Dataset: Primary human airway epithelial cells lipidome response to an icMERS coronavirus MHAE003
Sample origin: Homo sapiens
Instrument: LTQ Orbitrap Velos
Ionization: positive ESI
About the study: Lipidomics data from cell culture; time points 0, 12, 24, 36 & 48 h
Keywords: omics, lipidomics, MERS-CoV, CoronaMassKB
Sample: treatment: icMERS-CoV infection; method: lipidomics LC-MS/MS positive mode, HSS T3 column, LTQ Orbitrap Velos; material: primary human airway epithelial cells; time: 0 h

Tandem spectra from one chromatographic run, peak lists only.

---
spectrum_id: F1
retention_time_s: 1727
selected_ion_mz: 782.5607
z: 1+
mz: [311.3653, 723.6965, 764.5225, 765.7300]
I: [175, 107, 33, 999]

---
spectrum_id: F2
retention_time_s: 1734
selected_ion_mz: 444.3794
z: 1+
mz: [188.1381, 205.2119, 223.2759, 224.2533, 345.2912, 354.4050, 356.3051, 381.4573, 384.3734, 385.3516, 386.4707, 387.3988, 388.3443, 398.4166, 408.4854, 409.4855, 426.5199, 427.4669]
I: [131, 52, 126, 135, 100, 168, 45, 94, 125, 52, 301, 123, 626, 60, 72, 58, 999, 517]

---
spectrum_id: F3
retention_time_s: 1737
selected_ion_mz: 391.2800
mz: [113.1276, 149.0791, 163.1741, 167.0699, 195.1772, 237.2889, 251.2057, 261.2103, 265.3250, 279.2193, 317.2854, 321.3217, 331.3639, 333.4091, 335.3338, 347.3798, 373.4265, 374.3131]
I: [270, 884, 55, 158, 51, 37, 144, 248, 42, 999, 38, 54, 125, 231, 109, 37, 940, 67]

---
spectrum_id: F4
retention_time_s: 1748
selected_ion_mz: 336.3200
mz: [97.0775, 123.1179, 164.1479, 165.1743, 178.1878, 192.2299, 193.0847, 210.2378, 220.2749, 221.1899, 235.2137, 276.2802, 277.2628, 278.3338, 279.3010, 280.3465, 320.3616]
I: [999, 299, 606, 213, 525, 718, 275, 480, 732, 321, 223, 368, 263, 194, 292, 286, 333]

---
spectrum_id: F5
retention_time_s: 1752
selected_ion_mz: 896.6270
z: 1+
mz: [199.1889, 227.2519, 331.3035, 359.3975, 459.4336, 487.4780, 503.5022, 531.4721, 711.9109, 879.0356, 879.8362]
I: [544, 999, 29, 21, 39, 46, 31, 30, 36, 68, 373]

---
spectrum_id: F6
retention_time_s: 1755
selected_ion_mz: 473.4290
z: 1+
mz: [123.1384, 244.2337, 347.3927, 351.3720, 388.2935, 389.2373, 410.4077, 413.3541, 415.4318, 416.3567, 417.3654, 427.4943, 428.5070, 429.8527, 431.2899, 437.6833, 455.4612, 456.4101]
I: [46, 109, 98, 83, 54, 69, 75, 139, 76, 78, 999, 54, 94, 48, 69, 103, 980, 316]

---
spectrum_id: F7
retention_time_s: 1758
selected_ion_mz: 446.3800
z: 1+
mz: [149.1842, 226.2629, 245.2004, 320.3839, 350.3948, 360.4215, 373.4171, 382.7948, 387.4050, 400.8226, 401.4777, 404.7545, 412.8850, 428.4825, 429.4124, 430.2576, 431.0829, 437.7685]
I: [33, 66, 189, 168, 32, 38, 116, 88, 77, 79, 131, 50, 63, 767, 565, 999, 63, 40]

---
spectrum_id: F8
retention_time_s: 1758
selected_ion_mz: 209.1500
mz: [131.1463, 150.1018, 153.1288, 167.1972, 191.2431, 192.1837]
I: [38, 25, 60, 63, 999, 84]

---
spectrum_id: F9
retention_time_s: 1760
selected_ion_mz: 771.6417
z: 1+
mz: [501.5052, 586.5359, 599.7203, 630.7231, 655.7214, 673.7053, 686.9915, 711.5940, 712.8446, 713.7689, 715.7032, 726.7546, 733.4224, 735.6232, 736.8295, 753.6360, 754.3163, 755.0721]
I: [178, 118, 121, 293, 100, 190, 216, 137, 204, 279, 99, 157, 111, 208, 101, 999, 192, 145]

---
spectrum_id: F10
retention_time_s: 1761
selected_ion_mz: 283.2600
mz: [113.1317, 125.0590, 129.1352, 139.1668, 141.0704, 143.1317, 151.1991, 153.1545, 157.1293, 166.9671, 171.0947, 177.2277, 183.1817, 199.2240, 213.2536, 227.2682, 241.2800, 247.3116]
I: [35, 49, 75, 77, 58, 53, 59, 47, 232, 90, 201, 101, 40, 381, 281, 328, 128, 999]

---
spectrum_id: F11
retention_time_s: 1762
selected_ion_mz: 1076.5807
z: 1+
mz: [325.3012, 327.3636, 341.2559, 419.3324, 569.6044, 609.5496, 625.5126, 703.6140, 741.5881, 755.6233, 759.5879, 775.6331, 909.7240, 947.7639, 985.7656, 1003.8009, 1041.8574, 1059.7606]
I: [59, 39, 62, 37, 42, 63, 138, 33, 112, 55, 170, 49, 224, 64, 35, 112, 223, 999]

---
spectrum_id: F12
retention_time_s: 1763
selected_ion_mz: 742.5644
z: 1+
mz: [312.0632, 443.5351, 725.1716, 725.8085]
I: [40, 26, 147, 999]

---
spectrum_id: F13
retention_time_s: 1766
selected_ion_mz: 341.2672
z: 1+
mz: [82.9715, 95.1328, 99.0512, 117.0645, 118.0601, 124.1538, 127.1027, 137.1373, 157.1745, 165.2019, 225.2496, 226.2251, 269.1154, 280.2125, 282.3378, 299.3393, 300.3234, 325.3037]
I: [124, 106, 310, 999, 452, 86, 98, 116, 201, 75, 150, 101, 268, 72, 899, 356, 850, 748]

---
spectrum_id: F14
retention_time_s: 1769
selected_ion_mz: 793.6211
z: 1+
mz: [455.4455, 459.6790, 587.8214, 606.8204, 607.8768, 608.7696, 619.6524, 695.7554, 708.6656, 721.7612, 733.7988, 734.7004, 735.7722, 757.6577, 775.1335, 775.7538, 776.7460, 779.0513]
I: [553, 310, 248, 572, 438, 999, 238, 312, 978, 255, 608, 241, 587, 736, 266, 982, 415, 238]

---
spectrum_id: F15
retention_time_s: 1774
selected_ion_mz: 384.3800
mz: [123.1538, 174.9799, 258.2381, 284.2882, 294.3288, 298.3144, 299.2482, 302.2877, 313.3673, 315.3465, 322.2908, 324.3683, 327.8884, 337.3622, 338.3644, 339.3433, 340.3869, 357.4056]
I: [162, 696, 106, 64, 82, 97, 92, 74, 70, 64, 81, 700, 229, 999, 217, 413, 235, 90]

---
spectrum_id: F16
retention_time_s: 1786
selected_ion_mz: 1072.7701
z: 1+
mz: [95.0855, 99.0441, 103.0390, 109.1011, 119.0854, 121.1011, 135.1165, 181.1218, 199.1324, 213.1481, 225.1479, 309.2784]
I: [33, 68, 27, 49, 36, 27, 31, 28, 117, 371, 85, 999]

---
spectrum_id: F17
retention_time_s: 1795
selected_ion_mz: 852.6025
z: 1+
mz: [199.2185, 199.9082, 227.2762, 228.0782, 331.3776, 359.4383, 459.4949, 487.4505, 503.5041, 531.5715, 767.4513, 835.0497, 835.8297]
I: [592, 67, 999, 45, 25, 21, 40, 60, 23, 26, 25, 81, 411]

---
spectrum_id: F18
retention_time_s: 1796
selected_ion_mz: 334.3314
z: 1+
mz: [137.1460, 154.1639, 170.1989, 196.2052, 198.2146, 205.2440, 208.2273, 210.2692, 212.2477, 259.2960, 264.3208, 278.3496, 292.3208, 299.3445, 316.3832, 317.3727, 318.1587]
I: [33, 22, 49, 43, 32, 31, 49, 55, 28, 25, 91, 122, 23, 241, 247, 999, 36]

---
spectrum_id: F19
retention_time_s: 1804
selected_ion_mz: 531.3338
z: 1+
mz: [191.1427, 206.1665, 300.9088, 301.9114, 309.1610, 345.1261, 356.9286, 361.2689, 401.1884, 418.2923, 419.1977, 419.2968, 441.2547, 443.2325, 446.3602, 457.2494, 475.2599]
I: [23, 23, 28, 30, 164, 31, 22, 23, 45, 97, 81, 27, 93, 67, 40, 20, 999]

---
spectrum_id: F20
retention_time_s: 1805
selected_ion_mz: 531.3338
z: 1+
mz: [401.3897, 418.4708, 419.4393, 441.4722, 446.4152, 457.4787, 468.4780, 471.4389, 475.4415, 476.0610, 495.4459, 512.8307, 513.6234, 514.5015]
I: [24, 61, 26, 66, 83, 46, 21, 34, 999, 77, 32, 45, 122, 32]

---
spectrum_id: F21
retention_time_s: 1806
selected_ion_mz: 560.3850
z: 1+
mz: [428.6609, 461.6773, 473.4299, 475.4625, 497.4977, 499.5670, 500.4558, 501.5564, 502.6047, 503.3868, 515.0143, 515.7820, 516.5751, 524.7908, 525.6329, 541.6298, 542.5916, 543.5275]
I: [57, 57, 614, 105, 260, 77, 78, 92, 118, 58, 57, 220, 72, 59, 229, 539, 999, 703]

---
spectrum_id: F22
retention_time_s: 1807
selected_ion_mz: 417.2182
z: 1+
mz: [305.2613, 319.2616, 361.3359, 363.2373, 375.3183, 399.4770]
I: [46, 57, 999, 131, 89, 78]

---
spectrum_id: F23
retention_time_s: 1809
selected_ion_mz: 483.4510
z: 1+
mz: [227.1669, 255.2033, 323.2719, 351.3979, 371.4310, 398.3959, 399.4114, 409.4496, 411.3968, 423.4494, 425.3994, 426.6712, 427.4641, 437.3640, 439.4218, 465.4165, 466.5067, 475.1905]
I: [109, 174, 67, 69, 45, 68, 108, 67, 57, 163, 164, 59, 143, 130, 72, 999, 323, 113]

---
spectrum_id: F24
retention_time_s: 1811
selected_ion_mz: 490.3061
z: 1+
mz: [111.1509, 352.2089, 374.2000, 378.4677, 393.4730, 402.3725, 416.3228, 427.4047, 431.0608, 431.8857, 433.0026, 434.3253, 445.5121, 455.3191, 471.5227, 472.4210, 473.4303, 481.7765]
I: [25, 26, 29, 66, 24, 24, 79, 90, 43, 23, 59, 180, 68, 59, 39, 999, 345, 25]

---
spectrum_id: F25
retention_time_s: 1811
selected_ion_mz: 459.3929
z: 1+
mz: [149.0918, 331.3936, 339.3718, 361.4387, 375.3799, 385.4524, 399.4424, 401.4546, 403.3948, 404.3190, 409.8301, 413.6765, 414.4826, 415.4346, 417.2984, 424.4934, 441.4569, 442.4722]
I: [47, 29, 141, 28, 26, 53, 55, 52, 999, 39, 25, 73, 43, 154, 52, 70, 884, 356]

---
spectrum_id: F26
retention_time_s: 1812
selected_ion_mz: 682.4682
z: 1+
mz: [153.1976, 270.8615, 380.1616, 387.1211, 444.9957, 452.7096, 583.7228, 584.6616, 597.4028, 604.3340, 619.7817, 622.8420, 624.7814, 637.6707, 664.7784, 665.6004, 670.9684, 674.1061]
I: [178, 92, 88, 111, 74, 76, 84, 84, 120, 84, 112, 180, 87, 221, 230, 139, 999, 77]

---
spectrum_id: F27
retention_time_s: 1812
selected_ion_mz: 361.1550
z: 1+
mz: [101.0501, 115.0983, 119.0769, 137.0928, 263.1906, 269.2673, 305.2453, 307.2153, 319.2533, 342.4226, 343.4093]
I: [81, 52, 125, 290, 73, 47, 999, 103, 96, 23, 222]

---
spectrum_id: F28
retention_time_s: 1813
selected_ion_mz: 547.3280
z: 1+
mz: [292.2287, 293.3054, 427.7031, 459.7053, 462.3494, 473.5429, 474.5224, 488.5481, 489.5309, 501.6002, 502.5863, 503.4673, 511.8236, 515.7256, 528.6387, 529.6261, 530.5366, 538.4886]
I: [107, 62, 59, 75, 57, 144, 81, 140, 275, 70, 128, 85, 83, 82, 201, 999, 509, 105]

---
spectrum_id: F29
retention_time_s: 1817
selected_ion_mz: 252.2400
mz: [113.1503, 138.1444, 153.1796, 155.1779, 180.2164, 181.0462]
I: [28, 269, 241, 48, 999, 47]

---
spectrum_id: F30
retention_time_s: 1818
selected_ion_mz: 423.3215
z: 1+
mz: [123.1394, 149.1968, 151.1849, 167.1605, 245.2949, 253.3128, 283.3227, 291.2106, 309.3726, 348.7640, 352.6664, 353.4089, 365.4313, 367.3741, 379.4222, 382.4332, 393.4404, 406.4994]
I: [222, 121, 102, 117, 84, 126, 209, 117, 117, 153, 77, 92, 265, 999, 96, 77, 403, 382]

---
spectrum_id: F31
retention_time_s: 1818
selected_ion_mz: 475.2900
mz: [307.0978, 361.1560, 362.1592, 363.1619, 418.2216, 419.2248, 475.2861]
I: [23, 26, 150, 211, 263, 999, 217]

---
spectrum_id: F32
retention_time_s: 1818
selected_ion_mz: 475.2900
mz: [417.3479, 418.3596, 419.3439, 457.6754, 458.4543]
I: [89, 615, 999, 58, 384]

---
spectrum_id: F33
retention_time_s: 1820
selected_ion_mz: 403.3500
mz: [366.4723, 367.5593, 383.5421, 384.5044, 385.4568, 386.1396]
I: [22, 26, 49, 937, 999, 108]

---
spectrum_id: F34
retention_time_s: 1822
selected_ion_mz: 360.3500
mz: [97.0651, 106.9168, 115.0753, 134.1154, 145.1317, 191.1064, 192.1096, 235.1645, 251.0468, 263.0468, 273.0375, 305.0933, 307.1072, 309.7532, 319.1102, 325.2802, 342.2764]
I: [34, 30, 57, 28, 21, 329, 132, 23, 196, 651, 26, 999, 115, 22, 61, 25, 77]

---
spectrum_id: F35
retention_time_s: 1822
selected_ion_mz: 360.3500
mz: [115.0943, 191.2141, 263.1612, 305.2068, 306.0466, 307.2096, 316.3404, 319.2505, 343.3712]
I: [239, 75, 65, 999, 25, 121, 23, 110, 49]

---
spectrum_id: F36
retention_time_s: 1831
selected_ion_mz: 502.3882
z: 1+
mz: [295.2510, 296.2961, 331.2740, 390.4698, 417.2528, 421.4491, 439.3529, 442.5054, 445.3770, 446.4177, 457.4813, 458.4616, 459.3984, 466.1774, 467.5209, 483.5168, 484.5251, 485.5151]
I: [53, 43, 296, 85, 46, 38, 90, 85, 109, 156, 999, 49, 71, 63, 90, 89, 396, 676]

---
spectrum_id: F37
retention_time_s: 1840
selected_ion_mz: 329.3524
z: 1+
mz: [135.1377, 183.2127, 187.2171, 203.1942, 217.1825, 245.2288, 251.1260, 253.0536, 267.3023, 268.3332, 269.2439, 273.1936, 287.1284, 293.2025, 300.3638, 302.2250, 311.3698]
I: [45, 21, 21, 94, 98, 57, 28, 168, 23, 59, 59, 322, 58, 25, 130, 47, 999]

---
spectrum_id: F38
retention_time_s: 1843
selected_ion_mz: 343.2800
mz: [97.0231, 101.0235, 106.9011, 111.9115, 119.0344, 191.1023, 258.9619, 275.3175, 283.3188, 285.2925, 325.3291, 337.3552]
I: [165, 565, 179, 187, 222, 206, 225, 184, 550, 343, 999, 187]

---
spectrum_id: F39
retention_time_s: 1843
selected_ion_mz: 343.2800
mz: [75.0807, 91.0987, 97.1257, 101.0552, 119.0523, 125.1548, 153.1569, 167.1771, 207.2183, 231.1857, 243.2214, 257.2312, 271.3384, 287.3523, 298.3720, 307.3514, 312.7400, 324.2675]
I: [78, 35, 136, 109, 404, 133, 33, 58, 24, 999, 35, 26, 44, 69, 37, 82, 24, 75]

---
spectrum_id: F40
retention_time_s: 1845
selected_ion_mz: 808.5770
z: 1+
mz: [199.1796, 199.8814, 227.2267, 227.8308, 459.4670, 487.5174, 625.6898, 749.7948, 790.8188, 791.7385]
I: [713, 26, 999, 64, 42, 34, 27, 153, 75, 510]

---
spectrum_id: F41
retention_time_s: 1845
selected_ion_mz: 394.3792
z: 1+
mz: [97.1334, 109.1389, 111.1394, 123.1309, 125.1412, 127.1282, 137.1559, 139.1379, 149.1248, 151.1687, 153.0731, 165.1875, 179.2095, 191.1975, 221.2708, 233.2531, 235.2935, 335.3353]
I: [223, 682, 372, 594, 466, 117, 419, 220, 88, 999, 116, 602, 402, 385, 135, 419, 346, 117]

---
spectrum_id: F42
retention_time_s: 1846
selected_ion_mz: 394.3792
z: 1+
mz: [123.1640, 152.1093, 166.1366, 192.1826, 205.2090, 282.2896, 292.3311, 309.3511, 318.3109, 335.3216, 336.3433, 338.3583, 357.6642, 362.4281, 366.4104, 376.4482, 377.3802, 378.1685]
I: [32, 64, 39, 36, 25, 43, 32, 25, 29, 36, 78, 61, 25, 37, 41, 999, 662, 34]

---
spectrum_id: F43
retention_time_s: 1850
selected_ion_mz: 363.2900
mz: [149.1232, 151.1604, 152.0625, 161.1132, 181.2025, 191.1106, 195.0871, 233.1276, 247.1814, 251.1365, 264.7442, 277.2714, 306.7820, 321.3843, 335.4165, 344.6695, 346.3613]
I: [222, 64, 45, 51, 59, 74, 112, 77, 999, 120, 49, 64, 114, 141, 96, 183, 187]

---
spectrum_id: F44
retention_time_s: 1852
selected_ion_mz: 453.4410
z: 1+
mz: [123.1217, 191.1977, 233.2437, 255.2691, 318.3795, 327.2785, 331.3906, 365.3698, 368.7291, 369.3889, 394.6616, 396.3759, 397.4144, 407.4484, 411.3969, 425.5184, 435.4425, 436.4874]
I: [37, 120, 230, 37, 58, 44, 67, 90, 36, 75, 40, 52, 305, 53, 54, 55, 999, 371]

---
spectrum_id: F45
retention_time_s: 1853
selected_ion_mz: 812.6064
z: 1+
mz: [199.2381, 200.2436, 208.0520, 227.2485, 228.2416, 243.2317, 331.2736, 359.3932, 605.7549, 627.7263, 714.7664, 725.7180, 753.8308, 794.6956, 795.7924]
I: [554, 28, 85, 999, 28, 27, 48, 40, 118, 71, 46, 137, 23, 48, 123]

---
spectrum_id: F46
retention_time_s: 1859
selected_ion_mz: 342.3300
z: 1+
mz: [96.9425, 97.1010, 109.1016, 145.1048, 267.7314, 282.3152, 284.3187, 295.2214, 300.3257, 324.3260, 338.9805]
I: [21, 41, 27, 24, 24, 316, 33, 24, 999, 378, 23]

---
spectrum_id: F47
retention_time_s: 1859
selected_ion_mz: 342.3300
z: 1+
mz: [74.0970, 81.0985, 85.9561, 182.8259, 193.2300, 210.0988, 219.2344, 249.2649, 256.3025, 257.8368, 261.0816, 262.9195, 268.2665, 282.3548, 283.3307, 285.3322, 286.3419, 337.1401]
I: [50, 65, 29, 105, 58, 28, 65, 57, 61, 88, 40, 31, 999, 805, 356, 36, 123, 49]

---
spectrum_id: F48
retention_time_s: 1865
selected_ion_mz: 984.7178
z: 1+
mz: [95.0855, 99.0439, 103.0387, 109.1011, 119.0856, 121.1010, 135.1165, 181.1219, 199.1324, 213.1480, 225.1481, 309.2784]
I: [28, 50, 25, 46, 31, 28, 29, 26, 140, 426, 92, 999]

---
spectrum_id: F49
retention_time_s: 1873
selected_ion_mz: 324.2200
mz: [123.1312, 209.1090, 221.2191, 241.1339, 243.1166, 246.8109, 281.2781]
I: [999, 424, 703, 478, 415, 459, 875]

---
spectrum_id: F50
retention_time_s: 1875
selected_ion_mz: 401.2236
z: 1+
mz: [221.2224, 235.2570, 289.3544, 300.3591, 301.3002, 341.0481, 345.2737, 346.1695, 365.4088, 383.4429, 384.3363]
I: [41, 33, 32, 46, 39, 21, 999, 53, 61, 547, 46]

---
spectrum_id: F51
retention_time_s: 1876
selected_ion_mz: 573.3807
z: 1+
mz: [202.2314, 457.3922, 461.5083, 475.4316, 489.5897, 499.4337, 510.5745, 513.5634, 515.5858, 516.6989, 517.5743, 527.7244, 528.8181, 554.7186, 555.6606, 556.5443, 564.4550, 565.2783]
I: [167, 138, 999, 164, 151, 189, 180, 402, 346, 138, 238, 171, 141, 547, 955, 447, 225, 192]

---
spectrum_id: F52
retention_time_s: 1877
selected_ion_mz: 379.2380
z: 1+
mz: [109.1125, 225.2702, 267.0813, 295.3705, 308.2815, 309.2213, 322.3464, 362.3788]
I: [39, 41, 38, 33, 999, 182, 34, 172]

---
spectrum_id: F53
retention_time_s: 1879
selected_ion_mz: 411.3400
mz: [156.2013, 217.0926, 225.2684, 253.3095, 267.2929, 271.2863, 287.3424, 299.3343, 337.3954, 338.4032, 351.4212, 353.7013, 355.4019, 356.4069, 369.4398, 379.4135, 393.4618, 394.4116]
I: [60, 54, 100, 40, 118, 47, 123, 190, 56, 106, 182, 85, 865, 158, 118, 51, 999, 99]

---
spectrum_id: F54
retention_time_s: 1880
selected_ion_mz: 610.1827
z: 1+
mz: [149.0449, 167.0555, 221.0841, 225.0425, 239.0946, 281.0511, 285.0096, 299.0617, 311.2944, 344.9762, 355.0698, 400.9846, 415.0368, 418.9952, 489.0555]
I: [147, 61, 247, 27, 167, 108, 284, 226, 36, 54, 999, 90, 100, 74, 22]

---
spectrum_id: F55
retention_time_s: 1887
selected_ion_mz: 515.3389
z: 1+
mz: [347.1418, 385.1898, 403.2021, 441.2546, 459.2648, 497.3173]
I: [29, 42, 183, 358, 999, 31]

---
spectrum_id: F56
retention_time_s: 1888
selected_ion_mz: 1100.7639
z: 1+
mz: [227.2540, 228.0234, 271.2944, 359.3623, 487.4540, 531.5134, 557.6306, 575.4907, 619.6902, 663.6801, 857.8499, 1083.3870, 1084.0360]
I: [999, 63, 84, 122, 42, 51, 21, 47, 30, 20, 50, 60, 381]

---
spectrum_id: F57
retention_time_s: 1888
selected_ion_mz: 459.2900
mz: [347.1406, 347.1673, 402.2274, 403.2314, 441.2570]
I: [24, 24, 307, 999, 53]

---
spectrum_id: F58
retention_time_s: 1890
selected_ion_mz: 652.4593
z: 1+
mz: [195.1223, 196.2257, 196.9019, 547.5215, 565.5658, 567.4069, 594.7016, 596.5857, 634.6389, 635.6290]
I: [120, 999, 163, 87, 76, 22, 29, 37, 75, 85]

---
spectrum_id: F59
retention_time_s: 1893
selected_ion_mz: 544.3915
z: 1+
mz: [331.3985, 428.4969, 456.5448, 457.4381, 470.3533, 484.4951, 485.8104, 486.5830, 488.4180, 498.6507, 499.5753, 500.8084, 507.8748, 508.8626, 509.6147, 525.5703, 526.5350, 527.4572]
I: [61, 52, 45, 999, 62, 88, 75, 48, 82, 47, 67, 52, 65, 69, 87, 109, 820, 253]

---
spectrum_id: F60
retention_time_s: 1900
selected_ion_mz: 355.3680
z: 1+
mz: [103.1030, 153.0293, 175.2058, 176.2086, 229.1744, 257.2716, 267.2436, 271.3243, 281.3457, 292.0750, 293.1676, 309.3833, 313.3350, 337.4078, 338.3915]
I: [261, 26, 157, 220, 42, 39, 74, 22, 69, 21, 20, 58, 121, 999, 331]
